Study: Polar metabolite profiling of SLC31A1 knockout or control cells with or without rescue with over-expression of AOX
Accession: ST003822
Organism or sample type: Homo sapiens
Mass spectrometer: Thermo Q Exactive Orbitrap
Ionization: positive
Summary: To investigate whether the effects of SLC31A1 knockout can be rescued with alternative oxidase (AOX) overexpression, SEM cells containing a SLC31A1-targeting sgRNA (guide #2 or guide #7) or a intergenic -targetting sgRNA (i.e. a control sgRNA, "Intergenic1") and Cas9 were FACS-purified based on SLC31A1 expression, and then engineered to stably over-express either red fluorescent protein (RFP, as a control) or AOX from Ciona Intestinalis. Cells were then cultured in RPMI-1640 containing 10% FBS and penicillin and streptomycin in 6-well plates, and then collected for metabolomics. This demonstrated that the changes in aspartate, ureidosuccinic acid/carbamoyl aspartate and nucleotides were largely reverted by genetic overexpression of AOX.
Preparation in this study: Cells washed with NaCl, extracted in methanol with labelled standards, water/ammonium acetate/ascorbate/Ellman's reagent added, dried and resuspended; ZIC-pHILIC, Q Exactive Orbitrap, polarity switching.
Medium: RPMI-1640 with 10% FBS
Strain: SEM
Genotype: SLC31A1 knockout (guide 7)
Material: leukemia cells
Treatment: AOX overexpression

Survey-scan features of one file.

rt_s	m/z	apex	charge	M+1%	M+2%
563	149.058	6.2e5	-	-	-
563	131.034	5.4e5	-	-	-
564	584.144	2.2e6	1	24	7
564	459.071	8.6e5	1	20	-
566	216.063	1.3e6	-	-	-
567	419.081	2.2e6	1	19	-
567	454.118	9.0e5	1	22	-
567	437.091	8.4e5	1	18	-
569	184.008	6.2e5	-	-	-
569	156.042	4.4e5	-	-	-
570	102.055	2.6e6	-	-	-
572	367.138	1.4e7	1	12	2
572	185.071	1.2e6	-	-	-
572	339.107	7.0e5	1	15	-
572	86.096	4.6e5	-	-	-
573	184.073	3.9e8	1	5	1
573	262.050	5.3e6	1	4	3
573	125.000	2.6e6	1	3	-
573	206.055	1.8e6	-	-	-
573	710.113	4.5e5	1	27	-
573	166.026	4.5e5	-	-	-
575	688.129	3.2e6	1	28	13
575	176.103	9.5e5	-	-	-
575	159.076	8.6e5	-	-	-
575	98.984	8.3e5	-	-	-
575	139.055	6.4e5	-	-	-
575	398.081	6.1e5	-	-	-
576	505.069	3.0e7	1	20	8
576	508.072	3.7e6	1	20	9
576	399.143	2.7e6	1	21	-
576	184.067	2.3e6	-	-	-
576	131.118	1.4e6	1	7	-
576	184.062	9.1e5	-	-	-
578	477.080	2.7e6	1	24	-
579	527.051	6.5e5	1	28	-
581	321.092	3.0e6	-	-	-
582	173.021	2.6e6	-	-	-
585	102.055	1.3e6	-	-	-
585	320.060	1.1e6	1	11	-
585	303.082	8.2e5	1	14	-
585	139.123	8.2e5	-	-	-
587	250.092	3.6e6	1	11	-
587	611.098	6.0e5	-	-	-
588	294.082	7.5e5	1	16	-
590	230.066	7.0e6	1	10	1
590	210.061	4.3e5	-	-	-
591	428.035	2.7e7	1	11	2
591	120.066	1.1e6	-	-	-
591	855.058	1.0e6	1	27	7
591	491.032	6.3e5	1	23	13
591	348.069	4.3e5	-	-	-
593	166.071	6.4e7	1	5	1
593	320.108	1.8e6	1	12	-
593	136.062	1.7e6	1	7	-
593	104.107	9.4e5	-	-	-
593	325.042	5.4e5	-	-	-
593	245.113	5.1e5	1	12	-
594	296.063	2.0e6	1	8	-
594	450.018	9.5e5	1	14	-
596	608.088	1.7e6	1	19	5
596	166.065	4.3e5	-	-	-
597	204.086	4.6e5	-	-	-
600	293.098	4.1e6	1	12	-
602	360.113	9.9e5	1	13	-
606	337.087	2.5e6	1	12	2
606	291.082	7.8e5	1	12	-
611	349.053	5.7e5	1	10	-
617	130.050	3.2e6	-	-	-
617	165.087	2.2e6	-	-	-
617	231.097	1.6e6	1	9	-
617	277.102	7.1e5	-	-	-
617	247.093	6.5e5	-	-	-
617	296.097	6.0e5	-	-	-
617	319.076	5.2e5	-	-	-
623	263.124	4.7e5	1	10	-
624	335.073	6.2e5	1	12	-
629	364.098	9.6e5	1	10	-
635	340.086	2.1e6	1	13	3
635	393.102	1.1e6	1	13	-
635	342.102	9.5e5	1	12	-
637	249.060	4.8e5	-	-	-
638	231.011	7.5e5	1	6	-
640	226.056	8.2e5	-	-	-
640	442.062	4.3e5	1	10	-
643	335.058	4.4e5	-	-	-
644	365.081	1.0e7	1	14	3
644	210.061	2.8e6	1	7	-
644	382.077	6.1e5	1	13	-
646	584.087	7.7e5	1	19	-
650	405.008	2.5e6	1	10	3
650	422.035	2.3e6	1	10	3
655	291.130	1.1e6	1	12	-
656	364.065	1.7e6	-	-	-
656	177.051	1.5e6	1	5	-
656	134.045	1.1e6	-	-	-
661	470.113	5.8e5	1	17	-
662	362.119	2.4e6	1	13	3
664	360.114	1.3e6	1	12	-
664	365.069	1.0e6	-	-	-
664	307.066	6.6e5	1	12	-
